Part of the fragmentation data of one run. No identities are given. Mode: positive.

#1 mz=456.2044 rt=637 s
peakList = [(138.0713, 358), (146.0310, 363), (254.9531, 352), (258.1322, 568), (276.1425, 999), (277.1524, 471), (367.3552, 307), (368.4015, 346), (413.8713, 414), (438.1920, 460)]

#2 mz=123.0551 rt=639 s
peakList = [(121.0705, 999)]

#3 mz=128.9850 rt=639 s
peakList = [(99.9668, 886), (110.0586, 641), (112.9921, 811), (116.9327, 999), (125.9920, 754), (127.0522, 226)]

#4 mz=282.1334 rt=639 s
peakList = [(196.0469, 643), (201.9146, 426), (224.8947, 719), (232.9270, 517), (237.1124, 454), (251.9055, 426), (260.9127, 999), (261.0211, 419), (269.9193, 587), (280.1028, 468)]

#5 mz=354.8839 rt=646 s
peakList = [(109.0683, 774), (177.0642, 732), (182.9142, 760), (194.9119, 760), (248.0388, 831), (249.0670, 844), (253.0059, 774), (258.9273, 999), (264.9530, 999), (300.1483, 746)]

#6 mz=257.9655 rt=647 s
peakList = [(118.8604, 616), (158.9131, 580), (212.0473, 589), (213.0736, 500), (213.9278, 562), (217.0657, 633), (221.0860, 526), (222.0716, 544), (236.9357, 999), (256.1077, 678)]

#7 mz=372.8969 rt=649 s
peakList = [(164.9842, 492), (176.0757, 462), (270.0323, 484), (318.8582, 605), (320.8776, 636), (336.8748, 613), (354.8828, 991), (355.8806, 530), (356.8831, 568), (372.9006, 999)]

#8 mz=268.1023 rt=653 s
peakList = [(108.9831, 392), (130.0851, 325), (136.0621, 999), (148.0422, 306), (154.9064, 380), (174.9615, 349), (221.9323, 331), (226.0719, 374), (237.9835, 343), (238.9415, 313)]

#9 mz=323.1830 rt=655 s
peakList = [(127.0882, 392), (204.0821, 363), (227.0488, 624), (238.1472, 392), (260.9089, 358), (264.1361, 999), (276.0749, 375), (279.2817, 346), (321.0643, 449), (323.1834, 380)]

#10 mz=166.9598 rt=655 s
peakList = [(98.9555, 310), (115.9660, 321), (125.9890, 385), (131.0459, 333), (133.9827, 603), (135.9763, 321), (141.9912, 344), (143.9821, 999), (146.9951, 385), (165.0325, 425)]

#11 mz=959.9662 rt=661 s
peakList = [(752.2592, 274), (761.6689, 318), (813.0271, 310), (816.3132, 389), (850.1533, 327), (862.6351, 345), (886.9296, 265), (920.4805, 530), (956.6766, 310), (959.9706, 999)]

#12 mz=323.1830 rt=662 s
peakList = [(127.0907, 491), (132.0953, 364), (150.0517, 427), (197.0454, 347), (218.0468, 537), (227.0493, 785), (258.8994, 393), (264.1337, 999), (269.9219, 358), (312.0532, 751)]

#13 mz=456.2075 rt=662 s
peakList = [(208.0988, 503), (246.1130, 481), (258.1391, 554), (276.1436, 591), (296.9662, 430), (307.3316, 503), (336.9018, 423), (415.8717, 525), (438.1994, 999), (439.1876, 598)]

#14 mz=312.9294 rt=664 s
peakList = [(134.9397, 629), (170.0826, 427), (258.8969, 886), (259.9240, 435), (260.9141, 435), (265.7039, 427), (276.9100, 999), (277.9132, 733), (294.9187, 604), (297.9298, 500)]

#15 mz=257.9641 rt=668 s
peakList = [(133.9757, 578), (142.9857, 999), (182.0943, 568), (198.9307, 862), (199.0318, 578), (202.0335, 607), (207.1386, 607), (216.9492, 685), (217.9390, 598), (256.1356, 607)]

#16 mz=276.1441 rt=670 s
peakList = [(136.0967, 380), (152.9544, 374), (180.9520, 361), (198.9301, 445), (210.1167, 361), (214.9129, 664), (220.0190, 438), (226.9270, 483), (234.9499, 999), (264.9194, 387)]

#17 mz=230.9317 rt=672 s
peakList = [(157.0770, 504), (164.0102, 443), (167.0674, 452), (170.9241, 443), (180.0452, 495), (192.9279, 487), (194.9169, 452), (200.9332, 539), (201.0009, 487), (229.1571, 999)]

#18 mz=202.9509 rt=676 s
peakList = [(110.0963, 376), (117.9535, 382), (125.9476, 388), (138.9769, 329), (144.0172, 359), (155.9696, 329), (165.9995, 376), (166.9535, 488), (166.9789, 376), (184.9705, 999)]

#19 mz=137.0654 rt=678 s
peakList = [(97.9554, 336), (115.9674, 378), (116.9334, 537), (116.9709, 537), (119.0359, 856), (124.9731, 999), (125.9745, 437), (133.9801, 848), (134.9413, 705), (134.9735, 512)]

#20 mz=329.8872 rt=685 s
peakList = [(216.0679, 593), (236.0398, 680), (237.0928, 648), (253.0968, 615), (264.7652, 615), (268.9131, 714), (272.8975, 999), (280.2803, 626), (281.9106, 593), (306.8999, 593)]

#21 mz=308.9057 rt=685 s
peakList = [(131.0190, 377), (192.1196, 377), (197.0513, 390), (202.9339, 410), (260.9193, 999), (261.8677, 351), (276.9083, 337), (281.8965, 337), (284.9401, 364), (302.6682, 351)]

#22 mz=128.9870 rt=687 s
peakList = [(45.9794, 843), (46.9716, 355), (93.0167, 577), (110.0110, 999), (116.9290, 999)]

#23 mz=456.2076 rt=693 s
peakList = [(203.0922, 508), (230.1342, 483), (236.9048, 457), (276.1454, 635), (315.8500, 466), (318.8787, 500), (320.9094, 483), (350.8874, 483), (376.8811, 508), (438.1945, 999)]

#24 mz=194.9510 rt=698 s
peakList = [(97.0287, 491), (108.9395, 525), (115.9817, 465), (120.0491, 474), (123.0503, 456), (124.9713, 836), (146.9772, 500), (156.9673, 603), (164.9614, 560), (174.9723, 999)]

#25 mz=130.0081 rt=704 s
peakList = [(52.0445, 959), (103.8895, 648), (115.9665, 675), (116.9345, 999), (118.0031, 742), (120.9438, 324), (127.0120, 621)]

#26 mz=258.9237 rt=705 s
peakList = [(98.9753, 581), (124.9752, 500), (133.0360, 627), (133.9816, 999), (142.9880, 881), (146.0766, 536), (163.9639, 527), (192.9384, 536), (199.0262, 590), (252.9441, 481)]

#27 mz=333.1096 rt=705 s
peakList = [(127.0500, 509), (216.0467, 554), (222.9964, 472), (227.9768, 645), (261.9183, 490), (265.0653, 490), (269.9095, 554), (299.9026, 999), (316.9459, 527), (324.1621, 472)]

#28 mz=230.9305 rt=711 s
peakList = [(119.0509, 812), (134.9742, 812), (163.0766, 999), (171.0927, 874), (182.9137, 827), (200.9449, 874), (201.8838, 796), (212.9135, 796), (214.9332, 812), (221.9200, 874)]

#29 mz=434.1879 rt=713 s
peakList = [(178.0178, 364), (215.0168, 339), (272.8499, 371), (336.8874, 346), (346.4211, 339), (383.9009, 346), (414.3568, 427), (414.8551, 572), (415.8639, 352), (434.1899, 999)]

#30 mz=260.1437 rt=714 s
peakList = [(106.0676, 509), (110.0151, 481), (135.9418, 471), (142.9836, 556), (166.9902, 556), (183.0592, 575), (213.0560, 584), (226.9260, 820), (234.9541, 980), (244.9348, 999)]

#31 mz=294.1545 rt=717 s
peakList = [(77.0120, 381), (116.9251, 410), (134.9466, 381), (144.0698, 388), (164.1118, 374), (223.9718, 554), (239.9628, 367), (276.1422, 999), (282.9059, 460), (291.9130, 359)]

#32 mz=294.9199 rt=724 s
peakList = [(145.1098, 473), (183.0087, 561), (194.9102, 482), (205.8729, 473), (212.9232, 570), (213.9099, 579), (220.0696, 508), (242.9072, 447), (269.9151, 683), (276.1403, 999)]

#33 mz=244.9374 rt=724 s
peakList = [(114.0580, 349), (133.0637, 342), (189.0284, 349), (200.1079, 402), (203.9161, 597), (214.0903, 442), (221.9206, 999), (231.9301, 375), (239.9352, 329), (243.1366, 342)]

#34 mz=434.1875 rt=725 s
peakList = [(123.0414, 238), (271.9308, 255), (342.2441, 293), (363.3512, 247), (367.6545, 268), (388.3550, 259), (396.4216, 251), (400.3826, 255), (414.8532, 430), (434.1884, 999)]

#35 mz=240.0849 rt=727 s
peakList = [(126.0301, 548), (133.9826, 607), (136.9389, 578), (172.0616, 607), (184.9751, 519), (189.9122, 558), (200.9581, 999), (202.0844, 539), (218.9411, 598), (230.9416, 685)]

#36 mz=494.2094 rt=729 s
peakList = [(176.0413, 373), (184.0612, 386), (199.1066, 468), (248.1259, 379), (297.1854, 405), (337.0228, 386), (359.8881, 405), (425.9640, 379), (430.8039, 436), (494.2095, 999)]

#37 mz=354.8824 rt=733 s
peakList = [(212.9153, 999), (223.0944, 528), (225.0739, 575), (230.9337, 631), (259.8150, 537), (266.8749, 519), (290.9112, 641), (299.8958, 575), (324.8857, 528), (343.0716, 594)]

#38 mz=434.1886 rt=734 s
peakList = [(169.0925, 193), (170.0773, 125), (232.1088, 123), (258.9824, 125), (291.1863, 125), (327.1911, 148), (344.0918, 144), (367.3707, 136), (396.8822, 144), (434.1877, 999)]

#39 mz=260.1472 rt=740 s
peakList = [(133.9943, 477), (185.0527, 454), (193.0520, 507), (200.9595, 560), (201.0739, 568), (216.9401, 999), (234.9551, 575), (244.9394, 779), (248.9340, 484), (251.9209, 469)]

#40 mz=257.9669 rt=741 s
peakList = [(98.9734, 608), (163.9621, 999), (179.9808, 721), (194.9073, 690), (208.9484, 679), (215.1943, 618), (216.9378, 608), (220.0398, 700), (222.1630, 700), (243.2202, 669)]

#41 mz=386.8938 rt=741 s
peakList = [(231.9512, 555), (233.8752, 601), (234.9529, 564), (269.9209, 675), (292.9056, 527), (293.9717, 620), (299.8965, 999), (323.9834, 638), (329.4103, 592), (341.9347, 555)]

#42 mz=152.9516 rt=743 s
peakList = [(116.9326, 504), (116.9772, 464), (125.9900, 474), (134.1162, 676), (134.9430, 999), (135.9393, 535), (136.0413, 565), (136.9729, 555), (142.9977, 494), (152.9498, 757)]

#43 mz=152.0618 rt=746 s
peakList = [(115.9619, 560), (116.9318, 505), (118.9422, 472), (124.0753, 593), (128.9846, 516), (131.0502, 549), (134.9410, 999), (136.9451, 571), (144.9825, 527), (152.0653, 494)]

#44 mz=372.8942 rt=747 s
peakList = [(169.0081, 380), (299.9032, 392), (319.3654, 358), (326.9082, 329), (336.8786, 358), (339.0036, 409), (344.4252, 340), (354.8885, 999), (356.8942, 454), (372.8998, 596)]

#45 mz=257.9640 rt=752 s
peakList = [(132.0082, 389), (133.9756, 999), (142.9832, 603), (150.0080, 368), (193.1318, 423), (214.1133, 389), (220.2021, 430), (220.9079, 416), (230.9678, 437), (234.9428, 444)]

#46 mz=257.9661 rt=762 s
peakList = [(105.0705, 677), (133.9793, 947), (173.9319, 603), (194.9104, 853), (197.0231, 677), (198.9270, 583), (216.9261, 739), (227.9383, 562), (234.9467, 791), (256.0788, 999)]

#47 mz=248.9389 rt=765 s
peakList = [(127.8987, 398), (136.0625, 999), (145.9517, 424), (183.0455, 373), (192.9303, 354), (194.0449, 398), (200.9892, 417), (212.0150, 449), (230.9244, 367), (232.9607, 461)]

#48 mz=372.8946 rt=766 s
peakList = [(198.9896, 263), (224.8619, 238), (302.9127, 251), (336.8716, 322), (337.8741, 259), (348.4325, 268), (354.8852, 999), (355.8824, 447), (356.8778, 347), (372.8959, 393)]

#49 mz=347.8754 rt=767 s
peakList = [(254.1598, 579), (262.0276, 514), (269.9173, 812), (281.8894, 710), (298.8875, 598), (308.0807, 514), (308.9224, 663), (310.8791, 532), (335.9125, 999), (343.0493, 588)]

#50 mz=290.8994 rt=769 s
peakList = [(134.9456, 509), (191.0429, 999), (192.9605, 639), (193.9534, 509), (194.0808, 569), (202.9587, 559), (230.9361, 470), (247.9064, 519), (269.9207, 470), (276.1316, 490)]

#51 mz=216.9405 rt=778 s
peakList = [(135.0064, 601), (135.9970, 612), (160.0636, 623), (160.9428, 634), (162.9393, 580), (164.9251, 580), (173.0252, 601), (173.9209, 612), (197.0477, 612), (200.9434, 999)]

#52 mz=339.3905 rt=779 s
peakList = [(133.0751, 534), (239.9411, 514), (263.8884, 699), (270.9215, 524), (274.1187, 553), (287.0040, 543), (290.8944, 776), (299.9006, 999), (308.9053, 534), (316.2032, 650)]

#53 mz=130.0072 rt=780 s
peakList = [(82.5291, 291), (83.8676, 204), (84.5793, 320), (88.7103, 116), (106.4979, 475), (115.5044, 427), (116.9321, 417), (118.0075, 999), (122.6335, 49), (124.3127, 388)]

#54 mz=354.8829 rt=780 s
peakList = [(135.0204, 622), (241.0450, 652), (292.0724, 703), (297.8884, 683), (304.6737, 632), (305.9163, 632), (312.9199, 622), (327.8856, 683), (338.8824, 652), (354.8876, 999)]

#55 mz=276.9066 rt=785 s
peakList = [(144.9158, 500), (150.0690, 463), (152.9537, 999), (180.9183, 455), (213.9253, 441), (231.0012, 463), (232.1419, 478), (234.9549, 771), (255.9543, 441), (270.8134, 543)]

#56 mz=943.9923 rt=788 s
peakList = [(182.0752, 416), (381.1382, 380), (662.1999, 230), (673.2881, 230), (708.6714, 407), (732.0623, 221), (760.8926, 442), (819.0567, 221), (851.5598, 407), (943.9916, 999)]

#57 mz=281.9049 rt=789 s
peakList = [(97.9924, 612), (203.0604, 503), (207.0524, 488), (224.9185, 496), (230.9313, 434), (232.8723, 480), (256.9091, 472), (260.9149, 480), (269.9106, 999), (280.1526, 488)]

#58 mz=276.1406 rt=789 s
peakList = [(116.9361, 542), (156.0811, 500), (180.9453, 804), (198.9563, 999), (212.9276, 787), (214.0287, 483), (234.9546, 754), (259.0778, 491), (260.0805, 525), (271.9207, 500)]

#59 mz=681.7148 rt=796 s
peakList = [(325.0688, 666), (399.7100, 677), (452.5364, 688), (487.7025, 699), (493.6532, 710), (530.1743, 999), (615.8932, 655), (620.2286, 688), (625.4492, 710), (679.6890, 666)]

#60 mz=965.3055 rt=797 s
peakList = [(145.0380, 606), (271.1507, 701), (378.7167, 654), (430.6965, 690), (457.1419, 606), (501.1879, 559), (519.1204, 619), (635.1188, 583), (820.2484, 595), (965.2916, 999)]

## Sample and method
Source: Mus musculus
MS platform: maXis
Material: cecum
Data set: Autism MIA mouse model 20140808
Keywords: proteomics
Repository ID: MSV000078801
